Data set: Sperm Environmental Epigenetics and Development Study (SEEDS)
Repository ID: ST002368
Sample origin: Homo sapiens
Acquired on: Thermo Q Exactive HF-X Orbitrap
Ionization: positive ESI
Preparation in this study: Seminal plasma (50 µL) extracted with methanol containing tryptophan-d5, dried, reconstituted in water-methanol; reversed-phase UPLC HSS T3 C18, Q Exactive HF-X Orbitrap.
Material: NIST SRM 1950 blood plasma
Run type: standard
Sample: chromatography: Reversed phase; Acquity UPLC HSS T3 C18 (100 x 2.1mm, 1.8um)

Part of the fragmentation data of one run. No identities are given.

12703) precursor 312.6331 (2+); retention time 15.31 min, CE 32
86.0965		33.5
91.0544		39.0
104.1070		54.6
125.0008		15.8
140.9843		11.0
149.0240		18.1
184.0735		100.0
196.9300		10.1
240.0992		19.6
252.9559		17.1
256.0030		19.8
281.0546		10.1
296.9538		9.8
299.0612		43.2

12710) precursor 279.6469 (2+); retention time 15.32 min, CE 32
67.0545		21.8
81.0701		29.7
95.0854		26.6
104.1071		28.6
129.5247		23.2
148.5325		49.6
149.0235		100.0
157.5377		38.0
184.0730		37.5
240.1001		78.6
270.6427		23.0
279.6471		92.6
319.1941		93.7
337.2048		25.4

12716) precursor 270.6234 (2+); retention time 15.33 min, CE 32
136.9312		17.5
154.9420		14.9
192.9588		7.8
210.9295		18.6
210.9768		12.5
213.9554		7.3
228.9456		7.1
255.9692		6.0
343.1941		58.4
344.1966		12.1
423.1608		5.7
479.1877		100.0
480.1907		20.2
497.1964		15.1

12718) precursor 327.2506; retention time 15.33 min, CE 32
98.9843		5.4
174.9924		1.8
327.2507		100.0

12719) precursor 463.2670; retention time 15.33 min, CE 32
80.9480		2.7
150.8558		1.7
300.9307		1.4
323.8398		1.5
431.2329		1.7
439.7808		1.8
453.8959		2.3
463.2675		100.0

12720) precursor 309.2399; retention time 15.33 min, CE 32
55.9346		15.3
72.9374		57.6
80.9480		25.8
190.8741		42.6
206.8685		31.4
208.8839		100.0
209.8886		21.0
220.8806		18.5
224.8787		24.3
236.8808		17.3
262.8949		38.3
264.9092		16.6
277.2180		21.1
294.9577		45.8

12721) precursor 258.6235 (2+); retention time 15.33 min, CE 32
80.9479		9.9
84.9597		17.5
104.1070		31.7
185.0303		11.3
197.0295		10.1
200.0141		16.6
212.9467		28.7
215.0402		77.0
218.8705		15.1
227.0514		13.8
230.9556		14.1
245.0501		100.0
319.1955		11.9
473.1959		12.0

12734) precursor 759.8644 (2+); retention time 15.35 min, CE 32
291.8043		6.8
405.8756		11.6
435.9203		11.2
439.9153		25.7
453.9295		11.2
584.9061		6.8
596.8972		16.4
597.9022		8.0
598.8912		100.0
599.8925		31.3
600.8895		6.3
612.8920		5.5
757.8679		19.0
920.8320		11.7

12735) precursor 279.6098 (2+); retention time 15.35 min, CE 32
81.0699		20.8
86.0963		14.2
95.0854		20.1
104.1070		18.0
129.5244		18.2
148.5328		35.2
149.0235		100.0
157.5375		29.8
184.0744		29.5
217.0019		16.2
235.0096		15.1
240.0997		58.3
319.1937		62.4
337.2058		21.2

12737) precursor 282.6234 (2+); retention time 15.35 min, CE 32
57.0704		22.7
69.0699		28.9
81.0700		28.7
95.0863		30.6
104.1074		25.6
109.1012		26.4
148.5323		66.7
157.5379		56.0
240.1006		28.7
250.1779		100.0
266.6400		96.5
267.1407		31.7
367.1962		52.1
503.1886		89.3

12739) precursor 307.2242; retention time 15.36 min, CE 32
80.9473		1.8
81.0693		1.8
95.0851		1.9
184.0707		2.3
202.8706		4.3
203.8739		2.2
204.8701		2.4
206.8867		2.1
218.8658		3.2
219.8655		1.7
220.8810		6.8
222.8787		4.1
278.8505		3.2
307.2208		100.0

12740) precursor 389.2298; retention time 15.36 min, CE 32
65.8868		1.2
80.9484		1.7
82.9459		1.2
117.1395		1.3
301.1462		1.9
343.2177		1.3
353.2471		1.7
357.1699		4.6
375.1779		4.2
389.2282		100.0

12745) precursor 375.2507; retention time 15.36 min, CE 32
80.9478		1.1
84.9596		1.0
248.9137		0.9
302.7947		1.1
343.2125		2.5
361.2321		3.3
375.2509		100.0

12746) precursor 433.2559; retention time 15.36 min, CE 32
80.9476		1.7
116.0294		0.7
148.8572		0.6
307.1140		0.7
387.2312		0.6
433.2560		100.0

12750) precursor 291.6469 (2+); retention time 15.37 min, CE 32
86.0965		13.1
104.1071		25.5
112.9912		13.3
129.5249		16.7
148.5320		43.4
157.5376		33.1
184.0733		36.4
218.8681		7.8
240.0999		22.0
282.6411		22.9
291.6470		100.0
343.1944		42.3
344.1982		7.8
479.1925		8.3

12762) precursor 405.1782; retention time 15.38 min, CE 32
80.9475		8.8
134.9589		18.4
148.9760		8.0
150.9902		21.9
166.9844		27.1
173.0131		6.3
181.0527		9.7
189.0048		8.1
194.9796		100.0
233.0304		7.5
245.1519		8.5
247.0457		9.6
285.2424		15.4
359.1715		23.6

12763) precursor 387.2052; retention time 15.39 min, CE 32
80.9483		7.4
112.9924		4.1
131.0016		4.4
167.0467		5.2
168.0540		4.1
173.0105		4.5
187.0262		5.0
189.0064		4.2
267.1625		28.6
285.1732		100.0
303.1842		26.9
341.1988		17.6
355.1709		13.0
373.1844		15.0

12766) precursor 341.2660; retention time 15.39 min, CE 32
80.9484		2.6
209.9309		1.8
285.1791		1.9
307.1408		1.7
309.1534		4.0
312.9324		2.7
324.9540		1.9
327.1705		2.3
341.2674		100.0

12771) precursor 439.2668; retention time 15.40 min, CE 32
80.9480		1.0
297.8173		0.7
302.7915		0.6
397.9081		0.7
421.2706		0.5
439.2664		100.0

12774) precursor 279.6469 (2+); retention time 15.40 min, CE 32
86.0965		16.1
104.1071		30.6
120.5196		12.5
129.5246		33.3
148.5322		58.8
149.0231		36.1
157.5374		43.3
184.0734		44.0
240.0994		36.1
242.6278		11.2
270.6410		20.0
279.6468		100.0
319.1944		55.1
337.2043		16.7

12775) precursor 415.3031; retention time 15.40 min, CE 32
91.0542		0.8
123.0247		1.4
302.8019		0.6
415.3034		100.0

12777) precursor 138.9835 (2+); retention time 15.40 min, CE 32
106.4855		72.3
125.5405		84.7
216.4173		100.0
219.7621		82.7

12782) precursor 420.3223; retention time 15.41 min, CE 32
90.0551		22.0
132.0769		100.0
420.3228		46.3

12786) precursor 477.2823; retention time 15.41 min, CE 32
53.0280		2.7
53.0328		1.8
107.0491		6.5
108.0536		1.1
111.0422		1.3
149.0590		1.7
185.0437		1.5
241.1033		1.4
391.1719		1.5
419.2804		1.9
477.2854		100.0

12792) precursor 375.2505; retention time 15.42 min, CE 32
249.1080		0.7
302.7909		0.6
343.2010		0.5
375.2506		100.0

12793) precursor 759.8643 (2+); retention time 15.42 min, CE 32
291.8060		6.0
397.9055		5.8
405.8724		10.6
435.9195		10.4
439.9159		24.3
453.9307		11.4
584.9070		6.7
596.8960		17.0
597.9029		8.1
598.8909		100.0
599.8911		30.7
600.8901		6.5
757.8664		20.6
920.8395		10.6

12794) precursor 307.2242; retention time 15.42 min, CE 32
67.9348		7.0
86.0958		15.1
95.0853		11.0
104.1067		17.0
184.0735		18.8
202.8732		13.7
203.8745		10.6
218.8712		14.6
220.8793		17.4
222.8828		7.8
240.0981		10.0
242.9062		6.9
307.2209		100.0

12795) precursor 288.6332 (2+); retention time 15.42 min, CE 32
67.0543		10.6
81.0699		11.8
86.0965		24.8
95.0855		9.6
104.1072		43.3
106.0864		10.8
124.9999		14.2
153.0220		9.5
184.0736		100.0
240.1000		66.0
256.0182		12.5
279.1299		21.8
314.0302		13.0
336.1676		13.2

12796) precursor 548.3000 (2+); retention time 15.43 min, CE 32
86.0964		20.7
104.1070		100.0
105.1105		5.9
125.0000		6.2
184.0734		79.7
282.0050		5.4
335.1658		6.8
502.3295		20.9
503.3336		10.2
520.3439		37.9
521.3508		9.2
575.2618		6.3
576.2600		19.8
577.2615		5.6

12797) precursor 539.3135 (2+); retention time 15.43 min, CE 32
86.0965		10.0
104.1071		100.0
184.0737		5.3
319.1942		7.9
455.1880		4.1
502.3343		11.5
509.7785		8.4
539.3136		38.5

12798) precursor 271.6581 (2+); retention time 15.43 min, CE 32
67.0542		8.9
81.0702		8.1
95.0861		6.9
104.1072		32.0
140.5435		43.5
141.0453		5.7
149.5488		100.0
150.0499		20.8
156.5565		10.8
240.0995		16.1
271.6591		26.9
280.0792		25.0
303.2143		7.1
321.2267		9.0

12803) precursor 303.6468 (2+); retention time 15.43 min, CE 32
86.0963		17.7
104.1070		47.1
112.9910		10.4
129.5246		18.4
148.5320		35.5
149.5485		21.8
157.5375		31.0
184.0736		49.5
240.0997		31.9
271.6579		28.3
294.6370		18.6
303.6467		100.0
367.1943		38.5
503.1879		11.3

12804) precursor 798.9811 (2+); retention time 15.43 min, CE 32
184.0735		52.5
240.1000		14.4
319.1947		25.0
455.1868		22.5
473.1980		27.2
502.3333		40.0
509.7791		11.5
539.3134		100.0
539.8153		51.3
798.9758		87.3
974.5234		29.8
975.5166		14.2
1493.8259		39.1
1494.8280		29.0

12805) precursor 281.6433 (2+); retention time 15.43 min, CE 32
86.0967		15.0
104.1073		40.0
116.9843		12.7
131.5215		16.2
149.5346		12.8
150.5286		62.5
159.5342		48.1
166.5428		12.4
184.0742		40.4
240.0997		24.5
272.6401		17.4
281.6440		100.0
299.0605		13.7
323.1895		19.6

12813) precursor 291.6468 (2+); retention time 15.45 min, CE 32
86.0964		15.1
104.1070		35.0
112.9914		12.4
120.5190		11.0
129.5248		15.4
148.5323		54.5
157.5378		30.0
184.0736		35.9
240.0993		25.0
254.6288		16.5
282.6409		22.3
291.6470		100.0
343.1949		33.5
479.1870		9.5

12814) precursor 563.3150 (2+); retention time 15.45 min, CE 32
86.0965		11.7
104.1071		100.0
105.1109		4.5
184.0735		15.7
343.1946		7.6
479.1859		4.7
526.3354		6.8
533.7776		6.3
563.3129		30.8

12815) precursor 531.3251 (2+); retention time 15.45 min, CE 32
86.0965		18.3
104.1071		100.0
146.9819		40.3
184.0733		5.8
195.0573		5.6
204.0656		5.1
240.1005		5.3
354.1861		7.5
407.2566		10.5
486.2858		11.1
487.2130		5.4
502.3287		24.9
522.3251		6.3
542.3066		7.0

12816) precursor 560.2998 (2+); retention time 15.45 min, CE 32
86.0965		20.8
104.1070		100.0
105.1111		5.4
125.0000		7.1
184.0735		80.5
502.3303		9.4
520.3427		20.9
521.3512		5.5
526.3289		7.9
541.1852		4.1
544.3414		16.5
545.3499		4.2
576.2592		9.1
600.2585		7.3

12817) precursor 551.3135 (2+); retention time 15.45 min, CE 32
86.0965		13.4
104.1070		100.0
184.0736		10.4
343.1947		6.0
479.1851		4.8
502.3333		6.6
521.7779		8.2
526.3326		5.1
551.3167		45.3

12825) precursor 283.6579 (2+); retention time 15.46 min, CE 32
67.0542		21.3
81.0699		19.4
91.0541		19.2
93.0700		19.9
95.0856		27.8
104.1070		91.7
140.5434		40.9
149.5488		100.0
150.0502		19.1
240.1004		19.8
246.6409		38.9
280.0800		60.6
283.6582		85.9
327.2194		21.4

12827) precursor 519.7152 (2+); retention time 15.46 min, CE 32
86.0965		12.5
104.1071		64.4
125.0002		6.5
184.0736		100.0
502.3308		8.8

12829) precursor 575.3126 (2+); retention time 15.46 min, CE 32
86.0965		15.8
104.1071		100.0
105.1109		5.7
184.0734		26.7
288.0369		4.9
335.1635		4.2
336.1706		8.8
343.1954		4.5
367.1992		4.2
519.2354		7.9
526.3372		4.2
545.7755		4.6
606.2910		5.2

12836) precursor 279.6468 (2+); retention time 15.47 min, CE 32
86.0959		8.5
104.1071		22.8
112.9910		17.5
120.5191		16.6
129.5249		11.0
148.5321		80.4
157.5377		36.9
184.0732		31.4
240.0996		15.4
242.6259		7.8
270.6420		24.3
271.1434		7.5
279.6469		100.0
319.1945		24.1

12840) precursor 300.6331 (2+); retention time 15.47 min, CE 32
86.0966		29.3
104.1069		46.1
125.0004		12.4
140.9851		7.6
151.0048		7.8
165.0225		8.1
177.0223		6.7
184.0732		100.0
196.5436		8.3
240.0985		27.2
291.1288		52.8
291.6345		9.9
292.1307		7.0
294.1120		17.4

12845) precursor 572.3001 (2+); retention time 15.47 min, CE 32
86.0964		19.5
104.1071		100.0
105.1108		6.9
124.9999		7.7
184.0735		82.5
185.0774		8.1
526.3334		9.8
527.3270		4.4
541.1850		4.3
544.3419		23.3
545.3484		6.2
598.2520		4.4
600.2573		7.7

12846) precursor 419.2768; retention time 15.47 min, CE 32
107.0494		1.9
127.0371		1.0
155.0679		0.5
171.0646		0.5
293.1355		1.7
333.1683		0.6
419.2766		100.0

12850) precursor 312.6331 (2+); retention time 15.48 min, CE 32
71.0856		35.0
81.0701		36.6
86.0968		39.2
91.0544		52.2
95.0855		54.7
104.1071		80.0
109.1016		41.6
155.1434		61.5
184.0737		100.0
252.9564		55.6
256.0039		54.2
263.2367		41.0
299.0617		74.3
299.2581		60.4

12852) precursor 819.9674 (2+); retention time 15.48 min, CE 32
125.0002		7.6
146.9824		10.2
184.0736		100.0
185.0769		4.4
459.2437		4.6
483.2473		5.3
496.3427		5.6
502.3367		4.5
518.3258		7.9
519.3223		4.5
520.3427		20.0
521.3462		6.1
542.3209		7.6
544.3403		16.5

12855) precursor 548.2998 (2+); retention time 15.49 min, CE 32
86.0964		14.0
104.1071		44.6
120.9661		7.0
125.0002		4.8
176.9923		4.0
184.0735		62.6
195.0033		5.4
407.2559		6.5
425.2647		6.8
487.2221		26.0
496.3534		4.7
505.2325		100.0
520.3447		5.0

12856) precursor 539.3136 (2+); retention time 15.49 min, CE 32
86.0965		16.7
104.1071		100.0
105.1109		4.1
124.9999		4.9
184.0735		48.8
240.0998		10.3
288.0390		6.4
313.2724		5.5
343.1925		4.9
479.1881		5.4
509.7729		7.6
539.3134		40.9
582.2943		7.3
974.5215		5.1

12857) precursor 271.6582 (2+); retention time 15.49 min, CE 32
81.0697		17.9
89.0592		17.9
104.1067		34.7
121.0650		46.1
140.5446		33.8
149.5489		100.0
156.5571		21.1
184.0738		26.1
215.9576		29.5
271.6566		24.8
273.9987		18.5
280.0772		21.4
344.1984		21.0
480.1886		60.5

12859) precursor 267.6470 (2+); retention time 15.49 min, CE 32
86.0964		19.6
104.1070		13.3
120.5192		33.9
125.0000		16.6
129.5245		49.7
148.5323		72.9
157.5377		48.8
184.0733		81.8
240.0994		93.6
258.6437		16.9
267.6468		39.5
295.1939		57.4
313.2050		100.0
314.2060		13.1

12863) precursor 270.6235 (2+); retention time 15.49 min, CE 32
86.0962		17.6
121.0641		16.4
136.9306		12.9
184.9294		11.1
196.9300		23.1
210.9342		21.8
214.9410		15.3
228.9521		19.1
240.0092		52.5
256.0043		100.0
343.1958		36.7
479.1861		80.2
480.1902		18.4
497.1976		11.7

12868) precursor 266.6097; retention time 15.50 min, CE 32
67.0546		54.2
69.0699		55.3
81.0701		94.0
83.0854		60.8
95.0859		96.4
97.1018		46.5
104.9482		52.9
106.9641		100.0
109.1017		70.5
123.1178		53.0
184.0746		76.5
213.9576		71.7
220.9559		64.8
238.9677		57.6

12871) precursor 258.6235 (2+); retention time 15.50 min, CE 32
86.0965		8.1
104.1071		100.0
125.0003		8.7
184.0745		11.7
185.0298		8.8
197.0305		8.1
200.0150		7.5
215.0397		44.1
218.8705		7.0
227.0496		8.1
245.0508		61.5
274.9861		6.8
455.1872		10.1
473.2005		9.4

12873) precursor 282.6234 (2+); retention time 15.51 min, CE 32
57.0702		37.2
69.0700		34.2
81.0700		39.9
83.0853		32.6
95.0857		45.3
156.5189		34.7
184.0741		31.1
193.5364		99.5
240.1006		39.6
250.1776		100.0
256.0045		34.8
266.6288		36.3
275.6342		86.0
276.1342		31.8

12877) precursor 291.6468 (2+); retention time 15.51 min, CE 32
57.0701		28.2
71.0858		22.9
86.0963		24.0
95.0856		25.6
104.1071		31.1
148.5325		35.2
184.0735		63.6
240.0993		67.5
256.0031		100.0
275.6322		30.9
291.6472		63.2
312.0292		30.4
330.0387		24.0
343.1940		23.0

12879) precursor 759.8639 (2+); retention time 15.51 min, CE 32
291.8031		6.1
397.9043		6.3
405.8730		11.3
435.9224		11.3
439.9159		27.2
453.9282		11.9
584.9005		7.0
596.8955		17.8
597.9037		8.5
598.8912		100.0
599.8917		31.7
600.8947		6.3
757.8668		19.9
920.8400		11.4

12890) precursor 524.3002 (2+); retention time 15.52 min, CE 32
80.9479		16.9
86.0965		20.8
104.1071		72.8
105.1110		21.4
184.0732		100.0
185.0774		20.8
186.0769		21.8
240.1004		12.2
279.6472		22.1
291.6475		24.6
362.1674		13.6
463.2222		22.5
478.3328		11.7
481.2331		93.7

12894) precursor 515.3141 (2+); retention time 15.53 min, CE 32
86.0961		3.1
104.1071		11.4
132.0761		3.6
170.0565		10.2
184.0730		9.6
240.0977		10.0
246.1076		2.8
258.1079		14.8
259.1100		4.5
276.1189		54.3
277.1221		17.2
496.3420		10.3
497.3419		13.2
515.3143		100.0

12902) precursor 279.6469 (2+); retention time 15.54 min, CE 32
86.0963		11.5
104.1070		28.2
112.9913		15.4
120.5197		12.0
129.5247		21.1
148.5323		73.1
149.0229		22.1
157.5376		57.0
184.0736		31.8
240.0997		20.0
242.6288		13.0
270.6422		22.7
279.6467		100.0
319.1937		25.1

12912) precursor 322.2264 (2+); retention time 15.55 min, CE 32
72.1022		13.8
72.9369		27.4
172.8654		15.0
188.8566		14.9
190.8714		57.9
206.8694		23.3
208.8840		92.4
217.1278		19.2
218.8693		28.3
220.8841		23.2
224.8795		17.6
290.9260		21.1
304.2357		31.8
308.9359		100.0

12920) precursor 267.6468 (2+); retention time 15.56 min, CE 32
57.0702		51.2
69.0702		33.5
81.0699		73.9
83.0856		46.1
95.0855		100.0
97.1011		48.0
106.9639		71.8
109.1013		79.1
123.1173		44.0
183.1176		59.2
184.0736		54.8
197.1312		33.7
220.9570		61.9
238.9665		38.4

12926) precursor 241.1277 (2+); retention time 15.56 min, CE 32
56.9651		17.8
67.0544		25.6
69.0700		17.7
81.0700		38.2
95.0856		30.3
98.9754		100.0
99.0805		19.8
109.1017		17.5
116.9862		17.2
158.9966		60.5
170.9966		17.2
177.0078		16.3
219.0183		15.5
319.1946		29.7

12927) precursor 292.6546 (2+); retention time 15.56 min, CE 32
143.0470		100.0
148.5322		5.2
184.0737		4.3
240.0995		8.5
263.1044		5.0
292.6550		10.6
345.2098		11.8

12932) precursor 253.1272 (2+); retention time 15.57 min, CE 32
56.9652		21.6
67.0545		16.8
81.0700		21.1
93.0698		16.8
95.0857		20.1
98.9747		100.0
116.9857		22.0
119.0852		16.5
143.0021		15.9
158.9966		41.3
197.1176		40.3
223.1162		20.1
244.1220		37.5
343.1947		57.9

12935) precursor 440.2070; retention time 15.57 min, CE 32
157.9875		9.7
161.9822		14.3
172.0030		14.6
185.0116		8.1
186.0184		18.2
189.0052		10.9
203.9922		7.8
282.1129		6.2
292.1692		12.5
337.1667		9.3
338.1733		100.0
380.1841		13.4
422.1959		7.7
440.2058		91.1

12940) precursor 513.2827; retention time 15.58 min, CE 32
57.0274		2.9
57.0346		1.3
513.2825		100.0

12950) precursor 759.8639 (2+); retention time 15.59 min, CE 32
291.8058		6.5
405.8740		11.1
435.9229		10.4
439.9160		25.7
440.9170		5.6
453.9272		12.0
584.9009		7.4
596.8973		16.6
597.8998		7.7
598.8914		100.0
599.8920		32.7
600.8931		7.1
757.8681		18.3
920.8361		9.6

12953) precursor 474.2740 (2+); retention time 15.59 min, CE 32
81.0696		36.4
93.0698		30.1
95.0851		43.4
98.9751		29.1
121.1006		32.7
131.0856		35.6
133.1010		47.3
253.1276		64.6
312.2379		30.1
343.1959		40.5
361.2058		56.5
385.2057		66.2
438.2694		38.2
456.2818		100.0

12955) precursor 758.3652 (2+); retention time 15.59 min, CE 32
405.8759		13.8
435.9195		11.8
437.9221		10.1
439.9156		27.9
453.9298		14.1
596.8968		51.7
597.8977		12.5
598.8918		100.0
599.8918		37.8
612.8969		9.5
755.8690		11.9
916.8337		9.6
917.8439		14.7
918.8492		13.2

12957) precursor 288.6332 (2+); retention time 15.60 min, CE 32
57.0702		16.8
70.0654		13.2
71.0857		17.2
72.0667		6.5
72.0767		5.7
85.1011		7.5
88.0759		44.8
102.0912		8.2
106.0864		100.0
119.0857		12.4
135.0808		5.3
184.0737		10.0
240.0999		7.0
270.2825		18.0

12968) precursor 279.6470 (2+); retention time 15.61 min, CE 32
67.0542		16.4
81.0699		21.5
95.0859		28.2
104.1072		25.4
109.1021		15.8
129.5248		18.4
148.5325		65.7
149.0233		92.7
157.5379		48.4
184.0739		30.2
240.0988		21.6
270.6439		16.5
279.6468		100.0
319.1955		21.9

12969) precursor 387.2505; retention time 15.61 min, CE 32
80.9475		4.1
116.9828		2.5
131.0011		2.9
167.0446		2.6
173.0119		2.7
187.0270		3.6
189.0044		5.9
201.0409		3.5
231.0487		2.9
285.0074		3.0
355.0681		6.3
355.1766		4.6
373.1903		4.1
387.2505		100.0

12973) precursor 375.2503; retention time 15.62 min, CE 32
375.2507		100.0

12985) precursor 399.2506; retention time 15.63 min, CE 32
399.0088		0.6
399.2499		100.0

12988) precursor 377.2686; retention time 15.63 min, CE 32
119.0855		12.8
121.1013		13.0
131.0856		15.2
133.1015		14.7
145.1014		13.7
159.1169		13.0
173.1324		15.1
175.1481		11.7
187.1479		15.9
201.1640		20.7
267.2107		35.2
285.2211		57.4
349.1820		12.6
377.2664		100.0

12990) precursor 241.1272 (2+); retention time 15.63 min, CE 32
67.0543		22.2
69.0700		14.4
81.0700		30.2
95.0856		26.0
98.9754		100.0
99.0803		19.9
109.1012		18.8
110.9755		23.3
116.9857		16.4
128.9861		16.8
158.9967		60.6
170.9965		30.9
177.0072		14.9
211.1163		19.2

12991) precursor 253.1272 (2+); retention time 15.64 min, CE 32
81.0699		22.1
95.0858		21.6
98.9745		100.0
110.9753		31.5
158.9971		40.0
163.0947		27.5
170.9972		24.8
172.1012		27.3
193.1058		29.9
197.1175		41.4
208.1115		23.4
223.1168		60.6
244.1209		29.1
343.1949		44.1

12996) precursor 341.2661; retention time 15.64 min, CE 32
57.0699		1.9
71.0853		1.1
81.0696		1.7
85.1009		1.1
95.0853		2.3
109.1013		1.5
143.0867		2.0
184.0710		1.1
193.0022		1.1
254.0080		1.5
305.2273		1.9
312.9339		1.7
323.2405		3.5
341.2644		100.0

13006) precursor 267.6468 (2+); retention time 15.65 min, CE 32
104.1073		16.1
111.5142		8.7
112.9909		17.1
120.5189		17.5
129.5246		19.0
148.5323		100.0
149.0349		7.5
157.5376		59.5
184.0734		30.1
240.0990		6.6
258.6409		23.4
267.6471		51.3
295.1944		7.9
313.2033		8.2

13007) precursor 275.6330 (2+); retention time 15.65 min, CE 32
57.0704		41.5
71.0857		40.1
86.0966		22.4
95.0856		29.9
104.1073		38.6
140.5440		22.1
149.5492		55.9
156.0205		31.3
184.0741		23.0
237.9932		43.7
256.0033		100.0
275.6352		22.2
312.0296		56.9
330.0421		31.2

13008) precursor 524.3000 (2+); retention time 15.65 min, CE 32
86.0965		28.9
104.1071		100.0
124.9999		8.9
184.0736		95.3
282.0047		23.9
478.3295		41.2
479.3336		16.1
494.2352		6.9
496.2106		10.7
496.3369		32.2
497.3670		7.6
524.2994		12.0
552.2602		38.1
553.2609		8.9

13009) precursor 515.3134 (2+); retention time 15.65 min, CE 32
86.0965		10.5
104.1070		100.0
162.9468		4.9
313.2738		5.0
478.3371		11.2
485.7762		8.2
515.3130		43.0

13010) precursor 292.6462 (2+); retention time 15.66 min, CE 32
57.0702		48.0
71.0856		44.1
81.0703		22.7
85.1010		30.9
95.0856		36.3
104.1072		35.0
109.1015		26.2
150.0499		25.1
240.0997		48.5
256.0223		63.6
276.1316		24.6
312.0256		38.5
314.0293		100.0
315.0279		24.8

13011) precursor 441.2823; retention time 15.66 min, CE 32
441.2826		100.0

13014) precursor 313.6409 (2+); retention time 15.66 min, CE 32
57.0702		18.8
71.0857		18.6
86.0965		27.1
102.0914		11.5
104.1070		62.1
184.0749		22.3
254.9560		40.9
256.0246		100.0
258.0032		34.8
272.9905		35.1
299.0641		13.7
312.0178		16.3
330.0258		15.2
332.0409		16.3

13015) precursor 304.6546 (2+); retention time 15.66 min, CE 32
95.0853		17.6
104.1070		25.5
148.5316		28.9
157.5374		33.4
184.0734		37.4
201.8668		19.6
202.8742		76.7
218.8679		84.4
220.8837		85.6
240.0995		25.0
290.9605		46.4
304.6534		100.0
308.9717		42.1
369.2115		30.1

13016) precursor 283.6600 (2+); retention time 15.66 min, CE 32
104.1071		13.9
112.9911		10.6
120.5191		7.3
129.5246		18.2
148.5323		68.0
157.5376		47.8
164.5454		7.2
184.0733		19.3
240.0985		6.7
258.6419		18.0
267.6469		100.0
268.1487		23.0
276.6522		7.0
313.2056		7.7

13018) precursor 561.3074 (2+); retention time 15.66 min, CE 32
86.0963		25.2
104.1071		100.0
105.1102		7.2
124.9992		6.9
184.0737		95.9
282.0058		11.4
314.0282		8.3
478.3268		16.8
479.3313		6.2
496.3572		22.9
552.2545		12.2
570.3481		12.3
571.3534		6.8
626.2711		7.6

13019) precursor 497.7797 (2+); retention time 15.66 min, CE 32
86.0964		11.7
104.1070		68.9
105.1107		19.3
125.0000		7.5
184.0735		100.0
185.0766		29.3
479.3326		11.8
